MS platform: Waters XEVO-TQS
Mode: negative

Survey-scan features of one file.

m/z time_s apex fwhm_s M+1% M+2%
121.058 338 8.4e6 29 - -
62.155 338 5.4e6 40 - -
254.862 338 4.2e6 113 - -
449.917 338 3.5e6 26 - -
61.515 338 2.8e6 29 - -
166.130 338 2.4e6 18 - -
88.150 338 2.0e6 13 - -
498.887 338 1.8e6 24 - -
136.616 338 1.8e6 26 - -
126.116 338 1.6e6 21 - -
87.702 338 1.5e6 11 - -
135.975 338 9.8e5 29 - -
166.258 338 9.4e5 18 - -
165.234 341 1.0e7 45 - -
120.930 341 7.4e6 26 - -
121.122 341 6.8e6 26 - -
164.465 341 6.5e6 29 - -
120.866 341 5.0e6 29 - -
88.022 341 3.7e6 13 - -
121.314 341 3.0e6 26 - -
121.378 341 2.9e6 26 - -
165.938 341 2.4e6 37 - -
120.482 341 2.3e6 26 - -
125.732 341 1.9e6 40 - -
87.958 341 1.8e6 16 - -
187.001 341 1.7e6 13 - -
187.385 341 1.5e6 21 - -
137.000 341 1.3e6 47 - -
123.491 341 1.3e6 45 - -
59.402 341 1.2e6 32 - -
166.322 341 1.1e6 16 - -
154.670 341 1.0e6 21 - -
479.235 341 8.6e5 16 - -
216.771 344 7.7e6 69 - -
217.027 344 6.9e6 76 - -
216.578 344 5.5e6 84 - -
121.250 344 4.5e6 24 - -
201.150 344 4.1e6 76 - -
283.478 344 3.5e6 11 - -
200.509 344 2.6e6 50 - -
478.083 344 2.5e6 18 - -
451.326 344 2.3e6 24 - -
186.745 344 1.8e6 21 - -
87.894 344 1.5e6 13 - -
166.194 344 1.4e6 32 - -
174.517 344 1.3e6 24 - -
201.726 344 1.2e6 26 - -
158.768 344 1.1e6 32 - -
59.914 344 8.7e5 18 - -
61.707 346 4.7e6 32 - -
200.829 346 4.5e6 69 - -
61.643 346 4.2e6 108 - -
254.670 346 3.5e6 45 - -
165.426 346 3.3e6 29 - -
450.045 346 3.1e6 50 - -
165.746 346 2.2e6 21 - -
136.936 346 2.1e6 18 - -
165.554 346 1.9e6 26 - -
60.043 346 1.7e6 29 - -
341.093 346 1.5e6 21 - -
450.814 346 1.3e6 40 - -
173.236 346 1.3e6 24 - -
136.040 346 1.2e6 50 - -
128.101 346 9.2e5 26 - -
451.518 346 8.0e5 16 - -
146.411 346 6.5e5 18 - -
62.027 349 5.0e6 32 - -
282.966 349 3.8e6 66 - -
146.603 349 2.9e6 16 - -
450.173 349 2.5e6 16 - -
200.381 349 1.9e6 21 - -
217.475 349 1.1e6 34 - -
59.979 349 1.1e6 13 - -
88.854 349 1.0e6 18 - -
237.129 349 9.5e5 21 - -
120.802 352 5.9e6 32 - -
116.704 352 3.5e6 13 - -
120.546 352 2.6e6 26 - -
174.837 352 1.3e6 47 - -
180.215 352 1.2e6 32 - -
283.734 352 1.2e6 40 - -
142.186 352 1.1e6 21 - -
202.686 352 1.0e6 26 - -
284.182 352 9.8e5 24 - -
158.896 352 9.2e5 26 - -
216.899 354 6.8e6 82 - -
216.450 354 3.8e6 66 - -
449.853 354 3.0e6 50 - -
174.709 354 2.7e6 16 - -
175.093 354 2.1e6 37 - -
256.462 354 1.4e6 21 - -
121.826 354 1.2e6 18 - -
477.699 354 1.2e6 29 - -
203.070 354 1.0e6 42 - -
211.009 357 1.0e7 13 - -
211.201 357 9.7e6 13 - -
210.817 357 9.1e6 13 - -
210.881 357 8.6e6 8 - -
211.265 357 7.2e6 11 - -
210.689 357 7.0e6 11 - -
211.329 357 6.2e6 8 - -
210.561 357 5.9e6 11 - -
210.497 357 5.4e6 11 - -
210.433 357 4.4e6 11 - -
255.438 357 3.7e6 66 - -
57.994 357 3.5e6 8 - -
211.713 357 3.2e6 16 - -
211.393 357 3.2e6 18 - -
173.172 357 2.1e6 105 - -
57.546 357 2.0e6 11 - -
124.003 357 1.8e6 63 - -
232.775 357 1.3e6 29 - -
173.813 357 1.2e6 18 - -
174.773 357 1.2e6 32 - -
282.582 357 1.1e6 21 - -
233.224 357 1.1e6 24 - -
210.945 360 7.9e6 16 - -
210.625 360 5.8e6 13 - -
217.155 360 5.6e6 90 - -
254.734 360 3.4e6 69 - -
232.903 360 2.3e6 29 - -
232.647 360 2.0e6 26 - -
58.122 360 1.9e6 13 - -
233.031 360 1.9e6 16 - -
175.221 360 1.7e6 34 - -
256.270 360 1.5e6 47 - -
154.926 360 1.4e6 24 - -
256.142 360 1.3e6 37 - -
60.235 360 1.1e6 21 - -
479.107 360 1.1e6 34 - -
478.147 362 2.1e6 61 - -
232.839 362 1.8e6 21 - -
94.488 362 1.8e6 13 - -
201.918 362 1.3e6 37 - -
137.064 362 1.2e6 13 - -
283.926 362 1.2e6 16 - -
212.033 362 1.1e6 18 - -
202.878 362 1.0e6 32 - -
203.198 362 9.4e5 16 - -
217.283 365 5.9e6 34 - -
164.401 365 3.0e6 13 - -
172.724 365 2.2e6 26 - -
478.467 365 2.1e6 40 - -
477.955 365 1.7e6 50 - -
165.490 365 1.4e6 76 - -
156.847 365 1.1e6 18 - -
136.936 367 1.5e6 24 - -
233.096 367 1.3e6 26 - -
201.854 367 1.1e6 26 - -
252.877 367 1.1e6 47 - -
478.659 370 2.8e6 16 - -
173.236 370 2.1e6 26 - -
450.686 370 2.0e6 40 - -
196.732 370 1.6e6 42 - -
189.050 370 1.3e6 11 - -
255.822 370 1.1e6 18 - -
283.798 370 1.0e6 16 - -
244.747 370 8.5e5 16 - -
187.705 373 9.9e6 11 - -
187.513 373 9.1e6 11 - -
188.281 373 8.3e6 11 - -
114.656 373 7.6e6 13 - -
114.976 373 6.8e6 16 - -
115.104 373 6.6e6 18 - -
187.449 373 6.4e6 11 - -
114.784 373 6.3e6 21 - -
115.040 373 6.2e6 21 - -
114.912 373 6.0e6 18 - -
115.168 373 5.9e6 16 - -
114.528 373 5.8e6 13 - -
114.592 373 5.7e6 18 - -
114.848 373 5.7e6 13 - -
114.720 373 5.1e6 18 - -
188.345 373 4.9e6 11 - -
115.232 373 4.1e6 13 - -
114.464 373 3.1e6 18 - -
187.385 373 3.0e6 13 - -
188.409 373 2.7e6 16 - -
450.494 373 2.6e6 18 - -
115.296 373 2.5e6 18 - -
95.192 373 2.4e6 26 - -
71.695 373 1.8e6 13 - -
255.630 373 1.6e6 55 - -
232.583 373 1.5e6 18 - -
478.723 373 1.2e6 11 - -
179.895 373 1.0e6 24 - -
143.978 375 1.7e6 11 - -
60.171 375 1.4e6 55 - -
499.015 375 9.9e5 18 - -
135.911 375 7.5e5 24 - -
150.637 378 3.0e6 21 - -
449.725 378 2.5e6 37 - -
283.990 378 1.6e6 95 - -
135.847 378 1.3e6 40 - -
76.945 378 8.2e5 26 - -
478.531 381 3.8e6 13 - -
61.515 381 3.4e6 16 - -
172.980 381 2.8e6 18 - -
187.321 381 2.3e6 13 - -
136.680 381 1.8e6 21 - -
117.217 381 1.6e6 21 - -
194.619 381 1.4e6 21 - -
218.051 381 1.3e6 24 - -
119.265 381 1.3e6 37 - -
283.862 381 1.2e6 16 - -
255.118 383 4.4e6 97 - -
255.182 383 4.1e6 53 - -
283.350 383 3.2e6 21 - -
146.795 383 1.8e6 40 - -
95.256 383 1.8e6 13 - -
154.670 383 1.6e6 24 - -
166.130 383 1.5e6 37 - -
116.512 383 1.4e6 21 - -
451.134 383 8.6e5 26 - -
94.616 386 2.2e6 45 - -
120.482 386 2.0e6 40 - -
159.152 386 2.0e6 21 - -
194.940 386 1.6e6 29 - -
255.694 386 1.5e6 66 - -
89.046 386 1.4e6 21 - -
180.023 386 1.3e6 26 - -
179.959 386 1.2e6 29 - -
194.684 386 1.2e6 42 - -
124.131 386 1.0e6 16 - -
128.037 386 9.9e5 32 - -
195.196 386 8.0e5 21 - -
94.936 389 2.8e6 63 - -
119.201 389 2.2e6 32 - -
179.511 389 1.7e6 50 - -
174.773 389 1.5e6 37 - -
174.965 389 1.5e6 47 - -
196.924 389 1.3e6 24 - -
137.192 389 1.2e6 45 - -
451.006 389 1.1e6 37 - -
128.229 389 1.1e6 34 - -
451.070 389 9.8e5 26 - -
341.093 389 7.7e5 21 - -
449.981 391 2.9e6 63 - -
94.744 391 2.6e6 45 - -
123.875 391 1.8e6 105 - -
174.837 391 1.7e6 40 - -
146.667 391 1.7e6 29 - -
283.798 391 1.5e6 24 - -
284.246 391 1.3e6 29 - -
398.643 391 8.0e5 16 - -
61.835 394 5.2e6 47 - -
283.222 394 4.1e6 13 - -
94.872 394 3.4e6 24 - -
151.021 394 2.1e6 11 - -
175.285 394 1.5e6 40 - -
194.555 394 1.2e6 63 - -
158.896 394 1.1e6 21 - -
168.819 394 9.5e5 34 - -
237.129 394 8.7e5 16 - -
95.128 396 2.6e6 29 - -
136.744 396 1.6e6 40 - -
265.169 396 1.3e6 34 - -
175.221 396 1.0e6 37 - -
340.965 396 9.7e5 13 - -
498.887 396 9.5e5 29 - -
123.555 396 8.8e5 18 - -
478.339 399 2.7e6 16 - -
94.552 399 1.7e6 29 - -
154.862 399 1.4e6 45 - -
127.909 399 1.2e6 32 - -
194.491 399 1.1e6 29 - -
154.926 399 1.0e6 24 - -
157.167 399 1.0e6 26 - -
283.926 399 9.5e5 16 - -
255.310 402 5.3e6 37 - -
255.374 402 4.5e6 113 - -
255.246 402 4.4e6 42 - -
173.044 402 2.7e6 16 - -
172.596 402 2.6e6 40 - -
172.660 402 2.4e6 69 - -
172.916 402 2.3e6 63 - -
172.532 402 2.1e6 61 - -
253.261 402 1.8e6 18 - -
165.938 402 1.3e6 40 - -
173.300 402 1.3e6 26 - -
127.717 402 8.7e5 24 - -
339.045 402 8.5e5 24 - -
499.015 402 7.1e5 13 - -
255.054 404 4.0e6 108 - -
254.606 404 3.0e6 11 - -
95.064 404 2.8e6 21 - -
165.874 404 2.7e6 29 - -
255.566 404 2.4e6 113 - -
449.853 404 2.3e6 24 - -
449.789 404 2.1e6 53 - -
284.054 404 1.7e6 26 - -
256.078 404 1.5e6 55 - -
236.553 404 1.1e6 18 - -
61.579 407 4.3e6 21 - -
62.283 407 2.8e6 61 - -
172.404 407 2.1e6 34 - -
61.451 407 2.1e6 55 - -
478.147 407 2.0e6 18 - -
478.019 407 2.0e6 47 - -
449.661 407 1.6e6 111 - -
165.682 407 1.5e6 37 - -
451.198 407 1.4e6 34 - -
265.105 407 7.7e5 29 - -
61.963 410 5.8e6 63 - -
62.219 410 4.4e6 105 - -
450.109 410 3.2e6 40 - -
196.860 410 1.8e6 29 - -
137.000 410 1.8e6 45 - -
133.094 410 1.5e6 37 - -
117.281 410 1.3e6 21 - -
123.683 410 1.2e6 26 - -
155.118 410 1.1e6 50 - -
145.067 412 2.8e6 32 - -
174.581 412 1.7e6 34 - -
196.796 412 1.6e6 29 - -
174.709 412 1.6e6 45 - -
132.838 412 1.5e6 21 - -
165.810 412 1.4e6 24 - -
255.630 412 1.3e6 18 - -
125.924 412 1.1e6 29 - -
132.582 412 1.0e6 24 - -
256.014 412 1.0e6 40 - -
232.967 412 8.7e5 32 - -
217.795 415 9.3e6 13 - -
217.731 415 7.4e6 16 - -
218.243 415 7.0e6 11 - -
217.923 415 6.9e6 18 - -
217.859 415 6.7e6 18 - -
217.603 415 6.7e6 21 - -
144.939 415 6.3e6 16 - -
145.131 415 5.9e6 8 - -
218.307 415 5.7e6 8 - -
145.195 415 5.1e6 13 - -
145.003 415 4.8e6 11 - -
217.539 415 4.5e6 11 - -
144.875 415 3.7e6 11 - -
217.475 415 3.5e6 13 - -
101.147 415 3.4e6 21 - -
144.683 415 3.4e6 11 - -
144.747 415 3.2e6 24 - -
100.955 415 2.9e6 13 - -
217.411 415 2.5e6 18 - -
450.558 415 2.4e6 18 - -
94.488 415 2.0e6 18 - -
101.211 415 1.8e6 18 - -
133.223 415 1.6e6 29 - -
218.435 415 1.4e6 16 - -
133.030 415 1.4e6 32 - -
218.115 417 7.2e6 11 - -
218.179 417 6.5e6 11 - -
217.987 417 6.2e6 16 - -
218.051 417 6.0e6 16 - -
61.899 417 5.6e6 53 - -
62.091 417 5.6e6 111 - -
217.667 417 5.3e6 18 - -
61.771 417 5.2e6 50 - -
174.005 417 2.9e6 16 - -
137.064 417 2.1e6 13 - -
173.813 417 2.0e6 16 - -
219.075 417 1.6e6 13 - -
173.877 417 1.6e6 13 - -
154.798 417 1.1e6 26 - -
94.808 420 3.4e6 18 - -
214.018 420 1.7e6 13 - -
341.093 420 1.4e6 16 - -
133.158 420 1.4e6 55 - -
210.753 420 8.9e5 29 - -
214.850 423 2.0e6 34 - -
214.914 423 1.7e6 24 - -
390.577 425 6.6e6 16 - -
118.369 425 6.3e6 21 - -
272.723 425 5.5e6 24 - -
273.107 425 5.5e6 18 - -
119.073 425 5.5e6 24 - -
391.025 425 5.1e6 8 - -
257.743 425 5.1e6 11 - -
257.871 425 4.5e6 18 - -
257.999 425 4.2e6 8 - -
119.137 425 4.1e6 24 - -
391.089 425 4.0e6 8 - -
390.833 425 3.9e6 18 - -
390.961 425 3.8e6 16 - -
258.127 425 3.4e6 18 - -
73.680 425 3.3e6 18 - -
74.000 425 2.9e6 18 - -
390.769 425 2.9e6 18 - -
273.299 425 2.4e6 18 - -
278.613 425 1.7e6 18 - -
278.741 425 1.6e6 18 - -
258.831 425 1.6e6 18 - -
119.393 425 1.3e6 16 - -
258.511 425 1.2e6 18 - -
116.320 425 9.8e5 16 - -
99.930 425 9.6e5 16 - -
257.423 428 7.0e6 18 - -
272.531 428 5.8e6 18 - -
257.487 428 5.3e6 11 - -
273.043 428 5.1e6 18 - -
258.063 428 5.0e6 11 - -
257.935 428 5.0e6 11 - -
